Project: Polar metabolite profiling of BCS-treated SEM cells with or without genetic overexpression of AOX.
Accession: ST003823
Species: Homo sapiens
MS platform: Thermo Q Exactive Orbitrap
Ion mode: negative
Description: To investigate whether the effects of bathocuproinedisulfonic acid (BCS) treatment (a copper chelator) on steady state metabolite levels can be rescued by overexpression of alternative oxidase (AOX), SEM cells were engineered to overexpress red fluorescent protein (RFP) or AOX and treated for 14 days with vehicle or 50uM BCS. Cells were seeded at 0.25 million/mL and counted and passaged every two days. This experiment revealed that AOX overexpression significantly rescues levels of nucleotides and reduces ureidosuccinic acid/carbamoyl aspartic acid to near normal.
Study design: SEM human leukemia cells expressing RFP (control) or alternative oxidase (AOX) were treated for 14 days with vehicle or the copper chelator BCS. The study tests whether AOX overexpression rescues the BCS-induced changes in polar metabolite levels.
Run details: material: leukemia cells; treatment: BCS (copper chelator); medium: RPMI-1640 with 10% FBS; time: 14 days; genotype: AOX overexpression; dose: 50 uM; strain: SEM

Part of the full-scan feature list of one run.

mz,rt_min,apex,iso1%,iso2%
91.022,0.17,2.0e6,-,-
91.022,0.64,1.9e6,-,-
91.022,0.79,2.1e6,-,-
94.981,1.18,1.9e6,-,-
91.022,1.21,2.3e6,-,-
885.555,1.75,8.6e6,50,21
788.550,1.75,5.2e6,50,-
883.540,1.75,1.4e6,51,-
339.200,1.77,5.0e6,21,5
654.304,1.77,3.6e6,32,6
311.169,1.77,3.7e7,18,4
325.184,1.77,2.6e7,19,5
91.022,1.77,2.9e6,-,-
284.259,1.77,1.7e6,-,-
297.153,1.80,1.9e7,20,5
283.264,1.80,9.1e6,18,4
766.545,1.80,2.0e6,53,-
255.233,1.82,1.3e7,19,2
750.550,1.82,1.4e6,-,-
454.968,1.84,4.2e6,16,-
333.014,1.85,3.9e7,14,9
153.997,1.85,3.7e7,7,4
350.975,1.85,2.5e7,-,-
847.006,1.85,1.5e7,39,23
352.971,1.85,1.9e6,16,-
169.992,1.85,1.8e6,-,-
276.987,1.85,1.6e6,-,-
180.012,1.85,1.5e6,-,-
846.593,1.85,1.4e6,49,-
260.992,1.85,1.3e6,-,-
379.007,1.86,2.9e8,17,8
422.996,1.86,2.8e8,18,8
226.018,1.86,6.1e7,10,4
306.985,1.86,2.6e7,13,9
242.013,1.86,1.8e7,10,4
347.034,1.86,4.6e6,20,6
364.987,1.86,4.3e6,-,-
152.989,1.87,5.7e6,10,5
332.006,1.87,3.6e6,-,-
351.979,1.87,3.5e6,-,-
349.009,1.87,2.5e6,-,-
820.575,1.87,2.2e6,-,-
227.202,1.87,1.2e6,-,-
275.979,1.87,1.2e6,-,-
374.245,1.89,4.3e6,21,-
408.980,1.89,2.2e6,-,-
293.176,1.91,3.8e6,-,-
309.171,1.92,1.5e6,17,-
274.002,1.92,1.5e6,-,-
199.170,1.94,1.3e6,-,-
547.962,1.96,8.5e6,24,44
394.965,1.99,1.6e6,-,-
171.139,2.02,2.7e6,10,-
157.123,2.04,9.6e6,10,-
333.092,2.09,7.6e6,17,5
289.102,2.09,2.5e6,16,4
192.049,2.09,1.1e7,11,5
165.041,2.09,2.3e6,4,-
143.108,2.12,4.7e6,8,-
94.980,2.12,2.2e6,-,-
394.965,2.14,1.9e6,-,-
242.176,2.19,2.5e7,14,1
457.053,2.22,1.9e6,23,8
129.092,2.24,4.6e6,7,-
94.981,2.27,2.2e6,-,-
138.020,2.27,1.5e6,-,-
228.160,2.29,2.9e6,14,-
147.020,2.29,1.5e6,-,-
155.986,2.32,2.3e7,-,-
125.988,2.32,5.0e6,7,-
129.056,2.32,3.4e6,6,-
236.002,2.32,1.8e6,8,5
192.012,2.32,1.4e6,12,-
201.973,2.32,1.3e6,10,-
503.981,2.33,1.6e6,24,9
157.983,2.34,7.2e6,-,-
115.076,2.34,6.4e6,6,-
199.976,2.34,3.9e6,-,-
161.036,2.34,2.8e6,9,-
135.056,2.34,2.2e6,9,-
379.007,2.34,1.5e6,18,11
422.996,2.34,1.5e6,17,8
156.989,2.34,1.5e6,-,-
127.985,2.34,1.5e6,-,-
259.031,2.36,6.6e6,29,-
91.022,2.57,2.6e6,-,-
94.981,2.64,2.2e6,-,-
170.001,2.72,6.5e6,-,-
94.981,2.74,2.3e6,-,-
170.001,2.79,7.5e6,-,-
171.999,2.79,2.3e6,-,-
94.981,2.82,2.2e6,-,-
138.020,2.84,2.5e6,-,-
259.532,2.87,1.6e6,-,-
259.031,2.89,5.6e6,-,-
161.989,2.89,1.7e6,-,-
178.992,2.97,7.6e7,8,5
148.994,2.97,4.5e7,8,4
222.982,2.97,2.2e7,8,1
446.971,2.97,1.8e7,18,8
169.992,2.97,1.2e7,-,-
193.008,2.97,1.0e7,8,-
120.999,2.97,9.1e6,-,-
164.989,2.97,7.1e6,8,-
138.020,2.97,2.8e6,-,-
147.020,2.97,2.7e6,-,-
136.994,2.97,1.4e6,-,-
150.002,2.97,1.4e6,-,-
94.981,3.02,2.3e6,-,-
91.022,3.12,2.1e6,3,-
94.980,3.20,2.3e6,-,-
94.981,3.30,2.2e6,-,-
319.969,3.32,2.2e6,-,-
410.960,3.34,9.4e6,16,9
396.998,3.34,1.3e6,-,-
126.968,3.35,3.5e6,-,-
381.970,3.35,2.5e6,17,-
124.991,3.35,2.0e6,-,-
122.991,3.37,3.8e6,7,-
110.991,3.37,3.7e6,-,-
161.989,3.37,1.5e6,-,-
458.909,3.47,1.8e7,17,16
94.980,3.50,2.4e6,-,-
169.992,3.52,1.2e7,-,-
126.968,3.55,7.3e6,-,-
110.991,3.57,8.5e6,-,-
426.937,3.59,1.7e8,17,13
338.958,3.59,4.7e6,-,-
365.975,3.59,4.4e6,15,-
129.019,3.59,3.8e6,-,-
142.963,3.59,3.3e6,-,-
91.022,3.59,2.9e6,-,-
136.994,3.59,1.3e6,-,-
854.888,3.59,1.3e6,-,-
186.957,3.62,5.4e6,-,-
185.964,3.62,3.8e6,-,-
170.958,3.62,1.9e6,-,-
122.991,3.64,1.1e7,-,-
292.964,3.66,8.1e6,-,-
129.019,3.67,4.9e6,-,-
291.957,3.69,1.7e6,-,-
228.951,3.72,9.2e6,-,-
139.989,3.72,3.6e6,-,-
382.947,3.72,1.9e6,14,-
823.916,3.74,1.3e6,-,-
154.963,3.77,2.0e7,-,-
822.913,3.77,3.6e6,-,-
289.953,3.77,2.3e6,-,-
126.968,3.79,8.4e6,-,-
184.961,3.81,6.0e7,-,-
138.020,3.84,1.1e7,-,-
395.007,3.84,2.2e6,-,-
110.991,3.86,1.8e7,-,-
257.963,3.89,2.9e6,-,-
123.009,3.89,2.6e6,-,-
257.876,3.89,1.4e6,-,-
257.970,3.91,6.8e6,-,-
257.867,3.91,2.0e6,-,-
257.992,3.94,5.1e6,-,-
155.966,3.94,1.8e6,-,-
110.991,3.96,2.2e7,-,-
258.098,3.96,1.4e6,-,-
124.994,3.99,5.2e6,-,-
232.986,3.99,1.6e6,-,-
153.988,3.99,1.6e6,-,-
257.866,4.03,1.8e6,-,-
140.982,4.06,8.4e6,-,-
257.869,4.06,3.3e6,-,-
98.743,4.06,2.6e6,-,-
395.171,4.08,3.0e6,-,-
257.945,4.10,1.7e6,-,-
106.996,4.11,1.9e6,-,-
205.974,4.11,1.4e6,-,-
174.002,4.13,1.7e6,-,-
395.035,4.15,2.2e6,-,-
156.959,4.16,2.3e6,-,-
138.002,4.16,2.1e6,-,-
168.045,4.16,1.5e6,-,-
364.992,4.16,1.4e6,-,-
167.005,4.16,1.3e6,-,-
155.966,4.16,1.3e6,-,-
257.865,4.18,1.5e6,-,-
258.000,4.18,4.0e6,-,-
258.089,4.18,4.0e6,-,-
229.016,4.18,1.3e6,-,-
140.982,4.21,1.0e7,-,-
257.992,4.21,8.9e6,-,-
394.987,4.21,5.2e6,-,-
107.991,4.23,5.2e6,-,-
257.938,4.23,1.4e6,-,-
335.017,4.23,1.3e6,-,-
395.050,4.25,1.3e6,-,-
138.988,4.25,3.3e6,-,-
153.988,4.25,1.9e6,-,-
112.987,4.28,1.7e6,-,-
151.994,4.28,1.5e6,-,-
258.010,4.30,5.2e6,-,-
87.996,4.30,2.4e6,-,-
823.915,4.30,1.8e6,-,-
394.923,4.32,5.5e6,-,-
262.984,4.32,1.9e6,-,-
258.000,4.33,4.7e6,-,-
259.970,4.33,1.6e6,-,-
153.988,4.35,1.7e6,-,-
197.977,4.38,1.9e6,-,-
382.965,4.40,1.9e6,-,-
139.023,4.40,1.5e6,-,-
258.010,4.42,5.6e6,-,-
122.991,4.43,3.3e7,-,-
394.758,4.43,3.8e6,-,-
87.996,4.43,2.8e6,-,-
202.987,4.43,1.6e6,-,-
164.018,4.43,1.3e6,-,-
353.974,4.43,1.2e6,-,-
307.022,4.44,1.5e6,-,-
229.959,4.45,5.4e6,-,-
135.986,4.45,4.5e6,-,-
88.107,4.45,1.3e6,-,-
257.995,4.47,1.3e7,-,-
168.984,4.47,9.2e6,-,-
305.970,4.47,3.6e6,-,-
106.996,4.47,2.9e6,-,-
257.955,4.47,2.1e6,-,-
173.007,4.47,1.8e6,-,-
188.984,4.47,1.5e6,-,-
153.988,4.50,1.7e6,-,-
257.970,4.52,1.4e7,-,-
258.000,4.52,4.9e6,-,-
87.996,4.52,3.0e6,-,-
395.941,4.52,1.6e6,-,-
229.016,4.52,1.4e6,-,-
197.481,4.55,2.2e6,-,-
259.963,4.55,1.3e6,-,-
246.985,4.57,1.3e6,-,-
198.002,4.60,2.3e6,-,-
395.020,4.61,8.5e6,-,-
138.988,4.62,4.2e6,-,-
212.018,4.62,1.9e6,-,-
228.997,4.62,1.7e6,-,-
214.995,4.62,1.2e6,-,-
233.982,4.64,1.6e7,-,-
351.979,4.64,1.2e7,-,-
225.997,4.64,2.7e6,-,-
138.968,4.64,2.0e6,-,-
218.990,4.64,1.3e6,-,-
258.010,4.66,6.5e6,-,-
258.004,4.66,4.3e6,-,-
152.989,4.67,1.8e8,-,-
110.991,4.67,3.3e7,-,-
139.989,4.67,1.8e7,-,-
124.994,4.67,6.8e6,-,-
258.000,4.67,5.5e6,-,-
206.990,4.67,1.8e6,-,-
260.969,4.67,1.6e6,-,-
791.017,4.67,1.5e6,-,-
258.026,4.67,1.3e6,-,-
199.010,4.69,1.3e7,-,-
87.885,4.69,1.1e7,-,-
258.090,4.69,5.7e6,-,-
108.003,4.69,2.2e6,-,-
124.987,4.69,2.0e6,-,-
167.005,4.69,1.8e6,-,-
88.106,4.69,1.4e6,-,-
188.984,4.69,1.4e6,-,-
241.974,4.69,1.4e6,-,-
257.937,4.71,1.7e6,-,-
395.007,4.74,6.1e6,-,-
153.992,4.74,1.1e7,-,-
235.977,4.74,1.7e6,-,-
305.978,4.74,1.4e6,-,-
87.996,4.77,3.6e6,-,-
205.974,4.77,2.0e6,-,-
258.100,4.77,1.8e6,-,-
396.022,4.79,1.5e6,-,-
307.015,4.79,1.2e6,-,-
138.020,4.79,2.7e7,-,-
207.982,4.79,2.3e6,-,-
112.987,4.79,2.0e6,-,-
151.994,4.79,1.5e6,-,-
394.746,4.81,2.8e6,-,-
307.022,4.81,1.8e6,-,-
197.987,4.82,1.5e8,-,-
169.992,4.82,1.5e8,-,-
110.991,4.82,3.0e7,-,-
232.974,4.82,2.0e7,-,-
262.983,4.82,2.7e6,-,-
201.021,4.82,2.7e6,-,-
155.976,4.82,1.9e6,-,-
257.981,4.84,2.1e9,-,-
261.980,4.84,1.9e7,-,-
242.982,4.84,1.2e7,-,-
201.992,4.84,4.6e6,-,-
189.992,4.84,2.2e6,-,-
167.005,4.84,1.6e6,-,-
306.949,4.86,1.9e6,-,-
394.882,4.86,1.8e6,-,-
214.995,4.86,1.7e6,-,-
259.984,4.89,2.4e8,-,-
260.980,4.89,2.6e7,-,-
245.982,4.89,9.1e6,-,-
106.996,4.89,2.8e6,-,-
229.016,4.89,1.9e6,-,-
206.990,4.89,1.7e6,-,-
88.106,4.89,1.5e6,-,-
257.953,4.91,7.5e6,-,-
258.010,4.91,7.2e6,-,-
394.897,4.91,4.2e6,-,-
350.975,4.91,7.6e7,-,-
303.974,4.91,3.4e7,-,-
153.993,4.91,1.2e7,-,-
172.023,4.91,6.9e6,-,-
274.980,4.91,6.3e6,-,-
175.010,4.91,3.6e6,-,-
795.941,4.91,1.9e6,-,-
261.990,4.91,1.3e6,-,-
200.018,4.94,1.7e7,-,-
198.990,4.94,1.3e7,-,-
234.985,4.94,2.6e6,-,-
184.023,4.94,1.8e6,-,-
230.990,4.96,2.3e7,-,-
170.995,4.96,1.0e7,-,-
199.982,4.96,8.5e6,-,-
395.000,4.96,4.6e6,-,-
241.974,4.96,1.3e6,-,-
394.944,4.98,2.2e7,-,-
260.987,4.99,2.2e7,-,-
257.995,4.99,1.5e7,-,-
213.992,4.99,1.0e7,-,-
215.995,4.99,4.7e6,-,-
301.011,4.99,2.3e6,-,-
197.481,4.99,2.1e6,-,-
205.974,4.99,1.9e6,-,-
167.988,4.99,1.3e6,-,-
395.020,5.01,9.3e6,18,-
227.005,5.01,1.5e7,-,-
87.996,5.01,4.0e6,-,-
232.986,5.01,3.4e6,-,-
262.983,5.01,1.8e6,-,-
229.016,5.01,1.8e6,-,-
94.996,5.04,3.2e6,-,-
258.026,5.04,1.7e6,-,-
278.983,5.04,1.6e6,-,-
140.982,5.06,1.4e7,-,-
216.979,5.06,5.1e6,-,-
275.972,5.06,4.6e6,-,-
88.107,5.06,1.9e6,-,-
154.996,5.06,1.6e6,-,-
241.974,5.06,1.3e6,-,-
138.986,5.08,2.9e8,7,1
229.987,5.08,2.0e8,-,-
273.976,5.08,4.3e7,-,-
257.967,5.08,1.6e7,-,-
258.093,5.08,5.3e6,-,-
277.975,5.08,5.2e6,-,-
123.999,5.08,4.3e6,-,-
256.973,5.08,4.2e6,-,-
162.002,5.08,3.8e6,-,-
106.996,5.08,3.4e6,-,-
214.987,5.08,2.6e6,-,-
261.995,5.10,3.9e6,-,-
258.000,5.11,5.8e6,-,-
189.979,5.11,1.5e6,-,-
260.969,5.11,1.4e6,-,-
258.025,5.13,1.3e6,-,-
394.912,5.15,1.0e7,-,-
122.991,5.16,3.8e7,-,-
87.885,5.16,1.6e7,-,-
139.023,5.16,2.6e6,-,-
197.977,5.16,2.2e6,-,-
791.017,5.16,2.1e6,-,-
151.994,5.16,1.6e6,-,-
175.486,5.16,1.3e6,-,-
394.896,5.18,3.9e6,-,-
395.036,5.18,3.3e6,-,-
261.204,5.18,2.3e6,-,-
258.984,5.18,2.9e8,-,-
231.982,5.18,1.7e7,-,-
151.981,5.18,6.2e6,-,-
139.985,5.18,2.5e6,-,-
184.023,5.18,1.6e6,-,-
206.990,5.18,1.6e6,-,-
154.996,5.18,1.6e6,-,-
207.982,5.18,1.6e6,-,-
259.977,5.21,1.9e8,-,-
205.987,5.21,1.4e7,-,-
352.970,5.21,7.2e6,-,-
304.977,5.21,5.6e6,-,-
138.988,5.21,4.0e6,-,-
177.979,5.21,2.6e6,-,-
212.018,5.21,2.1e6,-,-
246.985,5.21,1.4e6,-,-
110.991,5.23,2.8e7,-,-
201.002,5.23,3.3e6,-,-
198.002,5.23,2.8e6,-,-
261.990,5.23,1.9e6,-,-
229.016,5.23,1.4e6,-,-
258.010,5.25,6.9e6,-,-
307.989,5.25,4.7e7,-,-
87.996,5.25,4.8e6,-,-
277.995,5.25,4.5e6,-,-
